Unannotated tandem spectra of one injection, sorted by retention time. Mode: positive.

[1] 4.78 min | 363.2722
101.8837 [3]
109.1010 [7]
157.0666 [3]
168.1382 [3]
171.1055 [3]
208.1305 [5]
213.1189 [3]
222.1843 [12]
250.1794 [100]
251.1842 [21]
283.1659 [3]
319.1670 [4]
322.7052 [35]
323.2075 [19]
323.7083 [6]
324.2028 [3]
324.7096 [3]
325.2066 [3]
325.7155 [3]
334.7017 [3]
337.1744 [3]
354.6968 [3]

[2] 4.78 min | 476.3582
95.0849 [3]
109.1023 [3]
148.1251 [3]
162.0880 [3]
163.1050 [2]
196.1301 [14]
197.1427 [3]
208.1356 [4]
222.1837 [21]
250.1795 [100]
251.1835 [23]
252.1840 [5]
295.9165 [2]
301.2010 [2]
361.1913 [2]
363.2639 [32]
364.2674 [8]
365.2706 [3]
412.2712 [3]
430.3990 [3]
458.3224 [5]
459.2694 [3]

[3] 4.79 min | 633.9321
196.1326 [4]
219.1068 [2]
250.1792 [11]
251.1801 [3]
267.1458 [4]
275.1536 [3]
330.2028 [3]
330.6919 [15]
331.1904 [8]
331.6869 [3]
332.2034 [3]
333.1963 [3]
334.6936 [2]
363.2644 [4]
473.3414 [3]
477.3524 [4]
547.7060 [3]
628.4324 [3]
629.4426 [7]
630.4451 [100]
631.4501 [36]
633.9264 [4]

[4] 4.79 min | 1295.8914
628.4384 [100]
629.4434 [39]
630.4420 [6]
644.2528 [5]
644.4056 [48]
645.4072 [30]
646.4052 [5]
649.3929 [5]
650.4227 [4]
686.4013 [5]
687.3197 [4]
687.3977 [5]
688.3873 [5]
690.4096 [74]
690.4933 [4]
691.4144 [34]
692.4096 [6]
694.4023 [5]
696.4259 [35]
697.4266 [19]
698.4284 [5]
1255.9066 [6]

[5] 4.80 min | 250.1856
93.0707 [10]
95.0830 [32]
109.1014 [23]
117.9902 [10]
131.0874 [14]
137.0965 [12]
161.1301 [10]
181.1554 [14]
191.0986 [13]
193.1921 [15]
222.1854 [100]
223.1914 [18]
224.1979 [8]
232.1644 [11]

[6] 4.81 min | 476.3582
73.9095 [3]
86.0923 [2]
109.1051 [3]
162.0909 [7]
166.0957 [3]
196.1311 [14]
209.1405 [3]
222.1856 [17]
224.8582 [3]
250.1796 [100]
251.1823 [21]
252.1866 [3]
298.1766 [2]
316.2055 [3]
322.7032 [3]
323.2110 [4]
352.3291 [3]
363.2625 [27]
364.2695 [13]
412.2817 [8]
458.3231 [3]
458.8729 [2]

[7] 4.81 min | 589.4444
142.0851 [5]
196.1329 [24]
197.1282 [4]
198.1438 [5]
211.1800 [4]
222.1808 [18]
223.1874 [4]
232.8197 [4]
238.7749 [4]
250.1790 [100]
250.2399 [4]
251.1849 [10]
323.2253 [5]
342.2650 [4]
363.2630 [32]
364.2660 [11]
365.2725 [4]
397.2612 [4]
439.6875 [4]
476.3452 [9]
550.8306 [4]
570.1874 [4]

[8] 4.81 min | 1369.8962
421.1649 [5]
498.9128 [5]
628.3217 [5]
628.4415 [100]
629.4418 [33]
630.4399 [14]
644.4063 [5]
645.3846 [5]
680.3833 [5]
701.3681 [5]
712.4608 [6]
713.3895 [5]
716.3845 [5]
718.3526 [5]
758.4225 [7]
759.4014 [8]
762.3862 [10]
764.4116 [42]
765.4163 [20]
766.4092 [9]
767.4237 [8]
768.5211 [7]

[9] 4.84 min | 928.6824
322.7075 [10]
323.0608 [5]
323.2035 [9]
325.7041 [4]
326.2050 [5]
363.2592 [4]
618.9300 [4]
619.6133 [4]
625.3425 [6]
625.4297 [100]
625.9346 [85]
626.0841 [6]
626.4378 [23]
626.9351 [17]
627.4329 [13]
628.4356 [12]
629.4470 [7]
630.4498 [4]
643.7580 [4]
644.4041 [9]
660.3748 [6]
913.4703 [4]

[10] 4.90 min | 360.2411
95.0818 [6]
140.0454 [6]
154.0734 [6]
162.0899 [12]
164.1065 [14]
195.0718 [8]
208.1316 [6]
222.1887 [10]
224.1515 [6]
226.9577 [6]
246.1177 [6]
250.1785 [100]
280.0470 [8]
316.1889 [6]
321.2000 [6]
322.7062 [34]
323.2069 [11]
323.7070 [13]
324.2205 [8]
330.6983 [7]
350.1101 [7]
351.2206 [8]

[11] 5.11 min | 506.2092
111.0784 [64]
116.0593 [80]
119.0842 [67]
133.1045 [93]
135.0237 [64]
138.1048 [100]
145.1013 [61]
170.1100 [78]
175.0636 [75]
177.1297 [87]
233.1811 [75]
238.0743 [71]
245.1228 [70]
288.1600 [67]
311.0148 [75]
317.2182 [83]
372.2069 [75]
438.9741 [68]
439.4537 [62]
467.3729 [93]
501.2399 [71]
504.0638 [67]

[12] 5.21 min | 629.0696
193.9862 [15]
212.0018 [14]
219.9996 [21]
221.0101 [14]
355.8704 [15]
375.3568 [18]
396.0640 [59]
397.0601 [24]
398.0593 [49]
398.8482 [18]
420.1039 [13]
427.1799 [17]
435.0713 [14]
506.7826 [17]
559.8511 [14]
593.0782 [100]
594.0898 [22]
595.0737 [65]
596.0806 [19]
626.2916 [15]
627.3045 [23]
627.3642 [30]

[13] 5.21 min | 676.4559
196.1373 [64]
211.0985 [86]
217.1636 [66]
218.0996 [74]
232.0758 [63]
236.8901 [63]
255.1167 [58]
308.2690 [86]
316.1870 [60]
354.1757 [68]
401.9619 [63]
416.8669 [100]
427.2704 [79]
433.2097 [60]
464.2025 [68]
475.7590 [86]
476.8403 [63]
543.9947 [60]
560.8073 [77]
602.9733 [64]
618.3938 [68]
660.3715 [64]

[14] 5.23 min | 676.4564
132.9910 [67]
133.1085 [71]
147.9961 [81]
237.9750 [84]
242.1030 [63]
272.1602 [70]
291.2000 [68]
292.8935 [67]
402.0368 [63]
443.1721 [63]
465.2224 [63]
471.8079 [63]
474.9294 [62]
494.8253 [67]
512.2568 [100]
529.3762 [63]
549.7497 [68]
555.8551 [68]
613.3013 [75]
625.2598 [78]
635.0552 [75]
661.6388 [83]

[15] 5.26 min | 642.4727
183.9986 [70]
190.1246 [64]
249.1532 [69]
280.2114 [62]
306.1956 [62]
307.0213 [67]
323.2120 [93]
362.2559 [62]
376.9101 [87]
395.2934 [64]
437.9125 [70]
440.8656 [80]
441.9024 [90]
442.8022 [61]
443.0493 [64]
447.9759 [100]
469.0012 [64]
503.0197 [62]
521.2067 [72]
572.8992 [72]
579.3949 [69]
640.3533 [62]

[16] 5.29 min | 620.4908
109.1006 [6]
137.0952 [6]
196.1360 [6]
222.1814 [11]
241.1554 [6]
250.0898 [5]
250.1793 [100]
251.1824 [25]
252.1877 [6]
363.2249 [6]
363.2652 [40]
364.2691 [21]
377.2788 [11]
383.9499 [7]
486.8659 [6]
490.3640 [33]
491.3655 [17]
512.8537 [7]
542.8083 [9]
580.2087 [5]
603.4507 [12]
604.4592 [6]

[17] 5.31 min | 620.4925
210.1540 [5]
222.1829 [11]
224.1883 [5]
250.1805 [100]
251.1824 [37]
291.9769 [5]
363.2626 [67]
363.3260 [6]
364.2661 [18]
365.2717 [6]
377.2765 [11]
378.2792 [8]
379.2892 [5]
476.3482 [5]
490.3626 [43]
490.4294 [5]
491.3658 [10]
499.8955 [5]
544.2651 [6]
603.4532 [6]
604.4689 [11]
618.2958 [5]

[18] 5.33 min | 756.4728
129.9860 [68]
161.0934 [87]
173.0984 [100]
189.1354 [87]
219.1345 [86]
226.9499 [75]
229.1134 [70]
259.2028 [93]
282.7753 [79]
320.2175 [70]
343.1758 [75]
374.2684 [75]
383.9269 [64]
449.2401 [70]
513.2012 [66]
528.0933 [68]
582.3586 [86]
623.2045 [71]
626.7613 [73]
642.4609 [68]
658.4160 [73]
711.4356 [68]

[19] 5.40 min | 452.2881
153.0764 [5]
179.0892 [8]
191.1360 [5]
192.8648 [7]
195.0902 [6]
198.9614 [5]
208.0928 [27]
209.0962 [5]
234.1098 [100]
235.1117 [11]
268.0980 [9]
269.1302 [5]
297.1881 [5]
338.1964 [5]
355.1939 [5]
382.8564 [5]
404.2235 [9]
420.2115 [6]
420.2521 [5]
421.2547 [6]
434.2618 [21]
435.2694 [5]

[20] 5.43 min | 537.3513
149.0192 [61]
158.9039 [64]
186.0886 [61]
204.0853 [82]
228.1480 [62]
268.0034 [61]
287.1493 [82]
330.2188 [72]
362.0519 [72]
373.0652 [64]
389.1818 [70]
425.8469 [85]
429.4681 [100]
433.9332 [77]
446.8023 [67]
458.8190 [70]
465.2260 [67]
498.4787 [77]
507.4978 [67]

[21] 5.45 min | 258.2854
115.0533 [80]
157.9947 [80]
169.0906 [75]
172.1341 [78]
189.1630 [96]
195.9471 [96]
196.9735 [90]
199.1073 [78]
243.1751 [71]
246.8536 [92]
250.7581 [98]
256.1402 [82]
256.2611 [100]
256.3007 [100]

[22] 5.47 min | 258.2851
153.0517 [29]
158.0697 [29]
176.0961 [33]
178.9036 [28]
179.9484 [46]
180.9749 [39]
187.1215 [37]
190.9242 [47]
201.1820 [37]
222.1082 [43]
227.9557 [29]
230.0545 [40]
233.1220 [38]
239.1979 [35]
242.0686 [37]
256.2640 [100]

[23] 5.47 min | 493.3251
162.0878 [58]
171.0576 [58]
186.9664 [55]
250.1786 [64]
251.1868 [58]
288.9177 [100]
288.9425 [78]
360.9093 [55]
361.2118 [98]
368.2077 [67]
381.1955 [69]
385.9343 [58]
394.9895 [69]
397.2350 [61]
409.1454 [66]
434.0327 [69]
446.1432 [77]
456.9497 [77]
491.3722 [59]

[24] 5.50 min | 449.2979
194.0629 [100]
195.0788 [64]
196.0416 [54]
208.0957 [58]
234.1087 [57]
236.0719 [58]
260.1008 [54]
268.0976 [70]
279.2331 [55]
319.0970 [68]
326.2098 [55]
330.0377 [57]
369.1701 [55]
371.1072 [55]
390.2812 [62]
391.2134 [58]
397.2385 [84]
405.0858 [62]
420.2516 [55]
434.2710 [78]
441.7102 [69]
447.2149 [57]

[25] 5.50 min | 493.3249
135.0019 [96]
158.9640 [90]
178.0899 [80]
186.9254 [76]
207.2097 [84]
216.9456 [78]
220.9351 [80]
231.0936 [94]
259.1165 [76]
287.1523 [96]
298.8998 [88]
311.1951 [86]
319.1468 [84]
329.7522 [74]
346.9093 [80]
347.9329 [98]
361.2000 [96]
395.1353 [84]
396.2714 [88]
454.8970 [70]
465.1182 [100]
491.3606 [84]

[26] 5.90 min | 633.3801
160.0726 [69]
226.9508 [100]
250.1725 [73]
275.8920 [60]
307.0988 [71]
324.1472 [57]
362.9690 [63]
363.2556 [69]
370.1809 [61]
377.2834 [80]
422.1596 [67]
487.2937 [64]
535.8556 [60]
544.3170 [91]
557.5309 [64]
561.3525 [57]
564.3739 [61]
571.5774 [57]
577.2669 [69]
580.8054 [57]
599.9856 [61]
621.1663 [63]

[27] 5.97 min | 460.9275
122.9757 [44]
132.9757 [56]
165.0859 [23]
183.9955 [26]
185.9973 [38]
236.9996 [24]
253.0636 [24]
255.9509 [100]
257.9489 [76]
272.9754 [42]
280.0621 [26]
326.9438 [30]
394.9105 [24]
422.9734 [24]
424.9358 [36]
426.9359 [45]
426.9688 [25]
451.0185 [25]
458.1629 [25]
458.9196 [39]
459.2658 [24]
459.3245 [42]

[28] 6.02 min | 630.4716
129.1122 [85]
152.0663 [77]
184.0019 [72]
192.1307 [75]
220.9417 [88]
237.9873 [90]
252.1920 [78]
274.1768 [72]
323.2667 [92]
326.1280 [78]
330.2375 [83]
336.2017 [83]
362.9223 [73]
397.0096 [70]
511.1225 [75]
527.0074 [93]
559.9819 [80]
577.5494 [82]
583.6771 [73]
613.3655 [72]
627.3882 [100]
628.4445 [73]

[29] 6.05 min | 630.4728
192.1333 [47]
219.1204 [30]
226.9648 [38]
243.9393 [30]
251.1965 [31]
274.1870 [32]
306.1825 [48]
323.7156 [41]
348.2200 [59]
359.1842 [30]
379.2678 [100]
380.2660 [31]
490.8054 [28]
498.9103 [30]
509.7466 [28]
520.7040 [31]
522.0898 [30]
531.3099 [28]
534.2264 [32]
572.8412 [29]
628.3763 [29]
628.4330 [40]

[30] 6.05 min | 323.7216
129.9796 [70]
181.0367 [62]
188.0620 [58]
195.1070 [87]
203.9349 [72]
213.1324 [84]
224.1445 [65]
227.1365 [74]
229.0869 [58]
233.1435 [76]
244.2004 [66]
247.1352 [82]
252.1372 [76]
261.1551 [73]
266.1664 [58]
285.2734 [72]
286.3073 [63]
294.1343 [69]
295.1792 [61]
303.6911 [62]
321.1899 [100]
321.2396 [99]

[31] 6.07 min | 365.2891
158.9945 [6]
187.1545 [5]
208.1049 [6]
213.0338 [5]
220.1173 [5]
224.1997 [10]
226.9466 [5]
251.0516 [6]
252.1950 [100]
253.1991 [22]
282.7028 [6]
301.1963 [6]
323.7152 [16]
324.2156 [5]
324.7086 [5]
325.7258 [11]
326.7188 [6]
351.2527 [5]
362.1888 [5]
363.1589 [12]
363.2765 [10]
363.7090 [6]

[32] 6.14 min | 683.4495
151.0790 [83]
163.0343 [79]
185.1210 [66]
187.1217 [98]
199.0710 [77]
199.1131 [91]
216.0502 [100]
218.9231 [81]
225.1257 [79]
243.1071 [89]
277.1130 [68]
292.2161 [70]
315.1962 [75]
343.1990 [85]
364.2250 [70]
365.1408 [75]
597.3243 [47]
603.3432 [87]
618.9218 [72]
646.4382 [70]
676.6323 [70]

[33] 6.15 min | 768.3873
165.0936 [34]
237.1162 [33]
247.2040 [32]
274.1596 [35]
291.2339 [31]
292.9070 [37]
336.1431 [28]
337.1362 [31]
391.1985 [31]
406.1740 [100]
425.2193 [31]
476.3395 [32]
506.2459 [48]
566.1149 [35]
628.8671 [37]
630.4617 [43]
631.4565 [45]
685.3873 [33]
696.3372 [30]
703.8682 [43]
706.0925 [31]
766.5253 [40]

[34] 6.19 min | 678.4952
133.0818 [55]
161.0532 [73]
164.0774 [67]
165.0909 [55]
214.2112 [77]
217.1627 [52]
226.9502 [53]
247.2068 [100]
279.1834 [74]
285.1128 [51]
291.2300 [66]
295.2782 [59]
356.9057 [53]
380.0850 [52]
408.9037 [49]
409.7894 [55]
448.2375 [71]
467.3270 [53]
558.9218 [49]
587.8513 [64]
606.9940 [51]
669.2344 [51]

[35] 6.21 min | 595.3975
144.0357 [50]
162.0953 [52]
213.1088 [57]
226.9514 [52]
249.2068 [49]
257.9393 [50]
304.1588 [70]
307.2099 [49]
311.2514 [100]
318.2074 [72]
322.1221 [63]
331.2355 [56]
438.1295 [83]
509.2833 [56]
511.1124 [60]
514.2798 [55]
529.7964 [51]
547.0039 [78]
565.0019 [50]
570.8203 [65]
592.4725 [65]
593.2477 [57]

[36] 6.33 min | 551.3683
112.0489 [57]
171.0682 [72]
199.0944 [77]
216.0942 [59]
218.0790 [65]
221.1428 [54]
224.1446 [54]
283.1713 [54]
287.1474 [100]
303.1381 [53]
307.1827 [58]
349.0520 [50]
392.1872 [50]
450.7655 [54]
466.2617 [66]
471.9981 [54]
481.7620 [57]
481.9586 [51]
520.3183 [69]
525.8888 [53]
533.1968 [53]
549.8524 [92]

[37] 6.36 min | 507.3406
133.9824 [72]
139.0764 [69]
142.0560 [63]
149.0608 [92]
161.0663 [80]
164.1068 [88]
192.1035 [78]
208.1337 [69]
254.1446 [77]
265.9849 [88]
272.0881 [65]
291.1935 [66]
296.9259 [100]
336.2128 [68]
381.1846 [98]
382.1876 [69]
383.2659 [66]
439.3269 [63]
463.0921 [78]
463.2077 [71]
495.9683 [71]
505.1213 [65]

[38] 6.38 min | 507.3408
147.9962 [73]
192.1087 [100]
197.0801 [71]
243.1169 [67]
245.1064 [83]
259.1126 [62]
287.1483 [94]
288.9195 [88]
330.9359 [88]
341.1933 [85]
381.1924 [73]
382.2032 [90]
383.1998 [83]
409.0940 [75]
414.6669 [71]
421.2195 [92]
433.2376 [87]
442.3016 [67]
488.4152 [73]
504.3435 [67]

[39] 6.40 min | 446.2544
189.0402 [77]
191.9321 [87]
210.1277 [98]
223.9896 [63]
225.0123 [63]
243.9549 [98]
264.1118 [70]
314.2009 [77]
316.1827 [87]
319.2223 [63]
342.2229 [66]
373.1618 [68]
387.9859 [64]
396.7122 [87]
400.2991 [71]
409.1862 [100]
419.0990 [68]
425.0963 [71]
444.2703 [93]

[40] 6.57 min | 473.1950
135.1176 [52]
155.0842 [56]
169.0490 [56]
180.1752 [54]
184.0015 [54]
191.1420 [56]
200.9476 [49]
204.9388 [51]
251.1109 [60]
331.1775 [49]
333.0450 [46]
337.9398 [51]
363.0803 [72]
372.8842 [46]
412.7229 [66]
429.2739 [48]
445.8434 [46]
451.1447 [47]
453.1834 [57]
470.1270 [50]
471.2550 [49]
471.2856 [100]

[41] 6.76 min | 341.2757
105.0400 [81]
133.0848 [100]
162.9699 [73]
175.1040 [83]
234.9322 [90]
237.2156 [65]
263.9103 [67]
282.2161 [79]
293.2018 [69]
294.1737 [73]
321.0968 [67]
323.1718 [77]
331.7125 [77]
339.2414 [56]

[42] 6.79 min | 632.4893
90.9777 [59]
136.0811 [75]
156.0939 [70]
179.1159 [61]
219.1281 [63]
220.1190 [66]
226.9435 [70]
240.9204 [80]
242.9322 [100]
305.9234 [83]
327.1548 [75]
327.2088 [92]
335.1389 [92]
345.2462 [68]
380.2777 [76]
394.8456 [92]
492.2809 [66]
557.1003 [83]
617.4196 [63]
617.4691 [85]
629.8724 [66]
630.5268 [70]

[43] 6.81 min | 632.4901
121.0608 [55]
226.9526 [50]
227.8889 [49]
248.2021 [51]
266.1848 [52]
272.1786 [57]
288.9186 [65]
344.1382 [48]
362.9157 [48]
379.2679 [100]
385.1829 [48]
419.1827 [54]
419.2724 [51]
422.8451 [63]
458.1742 [61]
463.2182 [51]
496.9012 [52]
506.2150 [48]
519.3949 [61]
574.4664 [52]
575.4111 [49]
617.4212 [96]

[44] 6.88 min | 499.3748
155.1035 [39]
158.9664 [34]
173.0771 [56]
185.9575 [31]
202.0825 [34]
215.1346 [40]
226.9549 [100]
244.0809 [34]
250.8830 [35]
259.1638 [51]
295.2292 [34]
302.9651 [31]
311.8123 [37]
314.9650 [43]
315.9510 [37]
347.8910 [33]
373.2135 [39]
453.2208 [37]
454.2126 [38]
463.7735 [32]
497.2378 [71]
497.8104 [31]

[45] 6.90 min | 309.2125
123.1122 [59]
215.8944 [100]
219.0872 [71]
221.1481 [59]
221.9327 [61]
222.1551 [53]
245.8254 [54]
247.0874 [74]
253.3004 [64]
269.1571 [50]
307.1483 [50]
307.1815 [56]
307.2218 [87]
307.2821 [49]
307.6804 [56]

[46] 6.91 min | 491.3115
153.0463 [100]
184.1010 [43]
201.1730 [42]
226.9506 [56]
230.0690 [44]
233.0637 [50]
251.2050 [45]
290.1675 [42]
313.6955 [57]
332.8593 [44]
340.3321 [65]
341.2398 [48]
361.8843 [45]
381.1323 [45]
384.1723 [52]
397.8449 [48]
404.1686 [44]
429.2855 [44]
431.2833 [40]
436.3769 [42]
453.3105 [62]

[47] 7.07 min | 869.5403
135.0061 [84]
135.0477 [75]
172.1150 [85]
353.9106 [76]
372.9711 [84]
406.1904 [78]
421.2378 [78]
430.9145 [75]
439.3072 [89]
440.2461 [76]
593.3179 [100]
608.3500 [73]
611.7363 [84]
650.3105 [100]
700.3736 [78]
730.7601 [76]
748.6897 [75]
803.7821 [95]
832.3229 [89]
836.8412 [84]
866.8585 [87]
867.5522 [78]

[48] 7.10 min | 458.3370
129.9878 [58]
132.9722 [47]
159.0386 [59]
163.0739 [49]
177.1292 [51]
216.9272 [50]
227.1290 [55]
241.9899 [50]
252.1135 [62]
288.9817 [50]
293.9994 [53]
302.9164 [52]
321.2356 [47]
331.9261 [49]
335.1458 [63]
339.1429 [62]
374.1594 [51]
374.6638 [50]
389.2229 [69]
412.2799 [100]
414.2668 [48]
436.2511 [58]

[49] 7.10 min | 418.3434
109.0980 [6]
121.1000 [6]
134.0954 [11]
135.0823 [7]
144.0796 [15]
147.0770 [8]
148.0750 [6]
149.0848 [5]
162.0894 [100]
163.0926 [21]
164.1074 [89]
165.1106 [10]
191.1762 [6]
208.1325 [39]
209.1275 [6]
216.9330 [5]
293.1334 [6]
320.0634 [6]
338.2750 [5]
349.1723 [5]
372.2924 [43]
373.2945 [20]

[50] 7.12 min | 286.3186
116.1074 [26]
144.1043 [28]
158.9633 [28]
179.1423 [40]
185.0874 [26]
197.0395 [24]
206.9884 [24]
228.9771 [29]
234.2615 [28]
235.8815 [25]
268.1487 [27]
268.2939 [20]
268.9215 [20]
271.2204 [25]
278.1259 [26]
284.1480 [26]
284.2017 [22]
284.2924 [46]
284.3282 [100]

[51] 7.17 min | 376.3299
133.0870 [54]
169.0794 [63]
223.1047 [97]
239.1014 [60]
242.9878 [58]
252.1010 [57]
253.0149 [54]
253.1763 [60]
301.0942 [80]
312.2902 [60]
329.1695 [91]
333.3198 [60]
344.6620 [54]
351.2355 [58]
363.6953 [77]
374.2660 [100]

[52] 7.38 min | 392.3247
120.9907 [70]
140.0535 [50]
150.0845 [48]
164.1016 [53]
167.0134 [49]
192.1319 [51]
214.1610 [54]
214.8896 [49]
221.1751 [83]
222.1430 [49]
222.1761 [48]
236.1583 [82]
237.1610 [93]
238.1788 [69]
249.2021 [79]
250.1765 [64]
250.2182 [53]
276.1925 [100]
290.2112 [74]
374.3000 [67]
375.3040 [89]
390.2606 [85]

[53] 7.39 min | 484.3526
135.0062 [78]
157.1249 [100]
226.9465 [61]
256.8499 [55]
258.9461 [71]
266.9090 [57]
286.1510 [80]
290.9983 [81]
304.9566 [65]
350.8978 [83]
438.3198 [77]
439.2994 [52]
454.8237 [55]
455.2524 [64]
481.2589 [42]
482.2545 [52]
482.3362 [86]
482.5460 [62]

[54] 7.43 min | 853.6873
119.0897 [7]
138.1340 [8]
164.1101 [11]
171.0701 [8]
181.1190 [8]
201.9724 [9]
203.0655 [12]
226.9539 [10]
304.2242 [8]
392.3144 [22]
393.3126 [11]
429.2112 [9]
467.7905 [8]
471.0757 [8]
484.3399 [100]
485.2209 [7]
485.3386 [25]
491.8885 [9]
610.3160 [7]
684.4108 [9]
691.8647 [8]
695.8010 [9]

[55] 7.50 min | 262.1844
133.9841 [84]
134.9994 [68]
155.1087 [79]
165.8994 [82]
171.1196 [100]
200.9247 [74]
204.9670 [84]
207.0776 [93]
221.1478 [79]
222.0187 [65]
223.9471 [67]
241.1432 [88]
242.0153 [74]
242.1144 [88]
244.0068 [84]
260.0780 [67]
260.1165 [81]

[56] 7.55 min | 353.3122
123.1126 [49]
137.1329 [30]
141.1253 [57]
142.1744 [37]
156.1727 [50]
185.1534 [27]
212.2153 [32]
231.2059 [33]
247.1101 [29]
247.2020 [30]
251.2005 [54]
252.2097 [32]
256.9594 [32]
271.1531 [27]
280.2354 [28]
283.1777 [27]
300.3090 [39]
317.2926 [33]
331.3011 [60]
335.2923 [100]
336.2954 [100]
337.3187 [30]

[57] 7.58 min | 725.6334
117.0839 [3]
170.9983 [3]
236.9697 [3]
271.0687 [3]
310.1234 [3]
361.9207 [3]
366.9005 [3]
373.9395 [3]
374.3026 [100]
374.9073 [3]
375.2456 [4]
375.3054 [24]
376.3065 [5]
378.2693 [3]
393.8528 [3]
454.8271 [3]
553.0263 [3]
588.8006 [3]
592.7851 [3]
593.0273 [3]
634.8661 [3]
639.8426 [4]

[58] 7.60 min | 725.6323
187.0352 [3]
265.9594 [3]
270.9673 [3]
310.1306 [3]
340.0114 [4]
349.2016 [4]
374.3032 [100]
375.2491 [3]
375.3050 [24]
376.3085 [8]
379.2608 [3]
442.2061 [3]
449.1922 [3]
540.2653 [3]
546.2854 [4]
555.0874 [3]
630.8017 [3]
641.3455 [3]
656.4301 [4]
661.0930 [3]
714.8461 [3]
722.5053 [3]

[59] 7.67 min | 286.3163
90.9744 [46]
97.9671 [38]
120.9240 [54]
122.0907 [34]
164.9817 [51]
185.8370 [39]
220.9323 [73]
284.2946 [100]

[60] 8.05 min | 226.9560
117.9336 [39]
120.9805 [50]
128.9521 [28]
129.0490 [46]
138.0552 [53]
143.9573 [42]
144.0027 [56]
145.9300 [100]
148.9904 [46]
158.9704 [50]
162.0020 [41]
163.9390 [39]
165.0683 [45]
186.9581 [73]
210.2203 [42]
212.0649 [46]
221.0483 [42]
221.1459 [38]
222.9933 [52]
225.1140 [50]

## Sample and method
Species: Cyanobacteria
MS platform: maXis
Preparation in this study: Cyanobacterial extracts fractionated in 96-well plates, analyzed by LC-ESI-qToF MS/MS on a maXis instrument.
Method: LC-ESI-qToF MS/MS, maXis
Dataset: Cyanobacteria
